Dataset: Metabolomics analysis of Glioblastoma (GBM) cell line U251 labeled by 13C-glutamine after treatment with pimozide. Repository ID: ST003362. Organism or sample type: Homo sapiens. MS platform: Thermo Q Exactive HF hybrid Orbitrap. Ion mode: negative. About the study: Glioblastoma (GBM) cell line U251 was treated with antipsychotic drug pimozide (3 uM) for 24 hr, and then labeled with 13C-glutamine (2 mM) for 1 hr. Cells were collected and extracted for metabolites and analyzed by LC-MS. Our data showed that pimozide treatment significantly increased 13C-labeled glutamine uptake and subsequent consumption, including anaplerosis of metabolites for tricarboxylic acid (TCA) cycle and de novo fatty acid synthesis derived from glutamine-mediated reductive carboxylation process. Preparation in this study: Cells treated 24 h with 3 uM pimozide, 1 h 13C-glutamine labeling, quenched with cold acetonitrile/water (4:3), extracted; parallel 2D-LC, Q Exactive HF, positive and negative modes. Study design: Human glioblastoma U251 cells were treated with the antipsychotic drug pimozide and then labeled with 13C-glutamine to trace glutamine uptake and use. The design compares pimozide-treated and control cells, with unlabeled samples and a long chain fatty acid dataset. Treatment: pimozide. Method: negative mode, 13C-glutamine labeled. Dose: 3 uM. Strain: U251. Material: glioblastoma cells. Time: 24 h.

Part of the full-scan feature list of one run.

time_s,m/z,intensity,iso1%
98,530.171,3.5e5,14
98,184.019,2.8e5,-
98,244.022,2.7e5,-
98,219.978,2.7e5,-
98,70.030,1.7e5,-
99,104.035,1.0e6,-
99,359.052,5.6e5,16
99,68.996,1.2e6,-
99,319.065,3.0e5,-
99,379.077,2.8e5,11
99,271.955,2.5e5,-
99,337.071,1.8e5,-
99,168.010,1.7e5,-
99,212.000,8.2e5,17
99,269.958,7.4e5,-
99,258.005,5.7e5,-
99,229.971,5.5e5,-
99,169.999,2.7e5,-
99,304.010,2.3e5,-
99,226.083,1.2e6,-
99,207.989,9.3e5,-
99,172.013,8.7e5,-
99,202.973,3.9e5,-
99,209.986,3.3e5,-
99,166.996,3.2e5,-
99,363.036,2.6e5,-
99,279.987,2.6e5,-
99,218.018,2.4e5,-
99,403.025,2.1e5,-
99,224.955,1.9e5,-
99,212.050,1.9e5,-
99,231.968,1.7e5,-
99,163.025,1.5e6,6
99,184.059,9.1e5,-
99,249.992,3.4e5,-
99,260.021,2.4e5,-
99,339.086,1.8e5,-
99,203.103,9.7e5,-
99,148.980,7.2e5,-
99,231.999,5.2e5,-
